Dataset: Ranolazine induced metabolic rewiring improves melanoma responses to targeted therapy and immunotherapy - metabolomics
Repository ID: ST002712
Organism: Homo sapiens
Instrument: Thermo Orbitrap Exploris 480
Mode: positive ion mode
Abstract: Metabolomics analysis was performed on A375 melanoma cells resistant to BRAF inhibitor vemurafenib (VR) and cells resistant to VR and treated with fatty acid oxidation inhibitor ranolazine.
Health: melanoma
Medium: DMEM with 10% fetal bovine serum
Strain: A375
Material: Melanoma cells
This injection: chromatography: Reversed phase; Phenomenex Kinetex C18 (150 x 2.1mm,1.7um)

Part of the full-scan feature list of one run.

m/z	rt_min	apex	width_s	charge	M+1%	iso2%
122.071	3.08	3.4e5	2	-	-	-
96.068	3.08	3.2e5	1	-	-	-
179.093	3.08	2.9e5	1	-	-	-
74.060	3.08	2.6e5	6	-	-	-
136.087	3.08	2.3e5	1	-	-	-
70.065	3.08	2.3e5	1	-	-	-
166.097	3.08	2.3e5	1	-	-	-
96.056	3.08	2.1e5	1	-	-	-
149.082	3.08	2.0e5	2	-	-	-
161.082	3.08	2.0e5	1	-	-	-
107.061	3.08	1.9e5	1	-	-	-
138.103	3.08	1.9e5	3	-	-	-
125.071	3.08	1.9e5	1	-	-	-
100.063	3.08	1.7e5	2	-	-	-
88.076	3.08	1.7e5	24	-	-	-
131.082	3.08	1.6e5	1	-	-	-
176.106	3.08	1.6e5	2	-	-	-
135.079	3.08	1.5e5	1	-	-	-
100.039	3.08	1.5e5	1	-	-	-
202.109	3.08	1.5e5	1	-	-	-
171.149	3.08	1.4e5	24	-	-	-
108.068	3.08	1.4e5	1	-	-	-
101.035	3.08	1.4e5	1	-	-	-
167.093	3.08	1.3e5	2	-	-	-
138.066	3.08	1.3e5	1	-	-	-
84.064	3.08	1.2e5	2	-	-	-
121.064	3.08	1.2e5	1	-	-	-
109.076	3.08	1.2e5	2	-	-	-
72.044	3.08	1.1e5	4	-	-	-
129.066	3.08	1.1e5	1	-	-	-
148.087	3.08	1.0e5	1	-	-	-
76.039	3.08	1.0e5	1	-	-	-
115.050	3.08	9.9e4	1	-	-	-
125.107	3.08	9.5e4	3	-	-	-
119.086	3.08	9.2e4	3	-	-	-
101.107	3.08	8.9e4	4	-	-	-
149.095	3.08	8.6e4	1	-	-	-
120.056	3.08	8.3e4	2	-	-	-
175.098	3.08	7.9e4	1	-	-	-
117.066	3.08	7.4e4	1	-	-	-
152.082	3.08	7.4e4	1	-	-	-
178.099	3.08	6.9e4	2	-	-	-
68.049	3.08	6.8e4	3	-	-	-
174.090	3.08	6.4e4	2	-	-	-
143.082	3.08	6.3e4	2	-	-	-
141.066	3.08	6.0e4	1	-	-	-
142.097	3.08	5.9e4	1	-	-	-
108.056	3.08	5.9e4	1	-	-	-
199.180	3.08	5.7e4	23	-	-	-
134.071	3.08	5.4e4	2	-	-	-
94.053	3.08	5.0e4	2	-	-	-
165.077	3.08	4.8e4	1	-	-	-
241.140	3.08	6.2e4	2	-	-	-
102.092	3.08	4.4e4	6	-	-	-
455.334	3.09	2.2e5	2	1	23	-
450.379	3.09	7.3e4	4	-	-	-
213.142	3.10	4.3e4	16	-	-	-
228.196	3.10	3.3e5	2	1	15	-
408.309	3.10	8.6e4	2	1	30	-
198.185	3.10	5.5e4	2	-	-	-
244.191	3.11	2.5e5	2	1	12	-
226.180	3.11	2.2e5	2	1	12	-
784.574	3.11	7.2e4	1	-	-	-
683.462	3.11	7.0e4	4	-	-	-
209.154	3.11	6.8e4	2	-	-	-
663.366	3.11	5.0e5	4	1	46	7
100.039	3.11	1.5e5	1	-	-	-
158.096	3.11	1.2e5	24	-	-	-
71.933	3.11	9.8e4	3	-	-	-
141.085	3.11	8.2e4	1	-	-	-
87.055	3.11	4.4e4	6	-	-	-
84.045	3.11	4.4e4	1	-	-	-
625.410	3.11	1.9e5	3	1	49	11
227.409	3.11	9.6e4	4	-	-	-
78.273	3.11	9.1e4	3	-	-	-
71.382	3.12	2.2e5	3	-	-	-
670.469	3.12	1.6e5	4	1	47	16
71.494	3.12	9.3e4	3	-	-	-
668.452	3.12	7.4e5	3	1	42	-
752.521	3.12	1.3e5	4	1	54	-
709.479	3.12	1.2e5	2	1	54	-
682.468	3.12	1.0e5	2	-	-	-
711.495	3.12	8.9e4	2	1	47	-
707.463	3.12	6.8e4	3	1	40	-
750.507	3.12	5.0e4	3	-	-	-
656.453	3.12	4.4e4	5	1	37	-
101.071	3.13	4.0e5	1	-	-	-
755.484	3.13	1.9e5	1	1	43	-
131.082	3.13	1.5e5	2	-	-	-
129.066	3.13	1.1e5	2	-	-	-
86.080	3.13	1.1e5	3	-	-	-
103.087	3.13	5.3e4	2	-	-	-
74.096	3.13	2.4e5	24	-	-	-
522.437	3.14	2.5e5	2	1	29	-
549.150	3.14	9.9e4	3	1	42	32
566.176	3.15	2.8e5	3	1	47	29
610.202	3.15	4.6e4	2	1	53	-
81.046	3.16	6.2e4	2	-	-	-
227.410	3.16	5.9e4	3	-	-	-
111.020	3.17	2.4e5	3	-	-	-
110.522	3.17	7.9e4	2	-	-	-
328.321	3.18	6.4e4	2	-	-	-
174.128	3.18	2.1e5	12	-	-	-
586.374	3.19	2.9e5	2	1	37	7
607.303	3.19	5.6e4	2	-	-	-
612.390	3.19	4.3e4	2	1	38	-
126.103	3.20	3.3e5	2	-	-	-
591.329	3.20	2.5e5	2	1	36	9
381.131	3.20	6.1e4	3	-	-	-
359.316	3.21	2.7e5	2	1	21	-
111.020	3.21	2.4e5	6	-	-	-
248.148	3.21	1.7e5	2	2	23	-
341.305	3.21	1.4e5	2	1	24	-
268.661	3.21	5.3e4	3	-	-	-
163.098	3.22	5.7e5	1	-	-	-
97.076	3.22	5.3e5	5	-	-	-
110.071	3.22	4.9e5	4	-	-	-
95.061	3.22	4.0e5	4	-	-	-
111.092	3.22	4.0e5	6	1	7	-
122.071	3.22	3.1e5	4	-	-	-
96.068	3.22	2.6e5	4	-	-	-
136.087	3.22	2.2e5	4	-	-	-
135.079	3.22	1.0e5	4	-	-	-
121.064	3.22	1.0e5	4	-	-	-
129.066	3.22	1.0e5	3	-	-	-
138.066	3.22	9.6e4	4	-	-	-
120.056	3.22	8.8e4	2	-	-	-
108.056	3.22	4.5e4	6	-	-	-
140.082	3.23	8.5e5	6	1	6	-
123.079	3.23	8.1e5	3	-	-	-
98.071	3.23	2.4e5	6	-	-	-
100.063	3.23	1.1e5	2	-	-	-
72.044	3.23	9.2e4	11	-	-	-
100.059	3.23	8.7e4	2	-	-	-
862.626	3.23	6.8e4	4	1	52	-
84.081	3.23	2.1e5	5	-	-	-
108.068	3.23	9.6e4	5	-	-	-
121.065	3.23	4.3e4	6	-	-	-
87.092	3.24	7.9e5	4	-	-	-
101.071	3.24	2.8e5	5	-	-	-
99.092	3.24	1.9e5	4	-	-	-
70.065	3.24	1.6e5	4	-	-	-
86.079	3.24	8.6e4	4	-	-	-
112.112	3.24	8.5e4	23	-	-	-
142.134	3.24	6.4e4	5	-	-	-
128.118	3.24	6.4e5	5	1	7	-
126.103	3.24	4.6e5	5	-	-	-
112.087	3.24	3.4e5	6	-	-	-
113.107	3.24	2.1e5	6	-	-	-
155.129	3.24	1.6e5	6	-	-	-
140.118	3.24	1.4e5	4	-	-	-
152.118	3.24	1.2e5	5	-	-	-
72.081	3.24	1.1e5	4	-	-	-
101.107	3.24	1.1e5	5	-	-	-
154.134	3.24	1.0e5	4	-	-	-
114.103	3.24	9.9e4	4	-	-	-
125.107	3.24	9.4e4	5	-	-	-
181.145	3.24	7.5e4	8	-	-	-
192.124	3.24	6.3e4	6	-	-	-
137.082	3.24	6.2e4	6	-	-	-
100.076	3.24	1.8e5	25	-	-	-
69.045	3.24	1.7e5	24	-	-	-
110.522	3.24	7.0e4	2	-	-	-
612.164	3.24	4.6e4	6	-	-	-
163.098	3.25	5.2e5	7	-	-	-
131.082	3.25	1.1e5	4	-	-	-
76.039	3.25	8.6e4	3	-	-	-
90.977	3.26	7.9e4	16	-	-	-
149.095	3.27	5.9e4	9	-	-	-
146.980	3.28	2.3e5	9	-	-	-
628.195	3.28	6.3e4	2	1	41	32
623.453	3.28	5.6e4	2	2	80	-
601.440	3.29	5.7e4	2	2	61	-
162.090	3.29	5.1e4	3	-	-	-
110.522	3.29	4.3e4	2	-	-	-
663.366	3.30	8.4e4	2	1	47	-
685.436	3.30	8.0e4	1	1	53	-
647.392	3.30	7.1e5	1	1	39	9
381.131	3.30	1.1e5	2	1	25	-
107.061	3.32	1.8e5	4	-	-	-
84.510	3.32	1.8e5	1	-	-	-
720.555	3.32	1.1e5	4	-	-	-
758.572	3.32	9.9e4	4	-	-	-
383.304	3.32	4.8e4	2	-	-	-
566.432	3.32	4.6e4	5	-	-	-
140.082	3.33	7.1e5	3	-	-	-
79.029	3.33	8.9e4	33	-	-	-
100.039	3.33	8.9e4	4	-	-	-
734.570	3.33	8.4e5	4	1	44	10
746.570	3.33	5.2e5	4	1	50	12
739.606	3.33	4.3e5	3	1	47	11
772.585	3.33	3.0e5	4	-	-	-
730.539	3.33	2.4e5	4	1	48	-
810.602	3.33	2.4e5	3	1	46	-
774.602	3.33	2.2e5	4	1	49	16
744.555	3.33	2.1e5	4	-	-	-
792.554	3.33	1.6e5	5	-	-	-
704.523	3.33	1.5e5	4	-	-	-
744.590	3.33	1.5e5	4	1	46	-
794.606	3.33	1.5e5	4	1	46	21
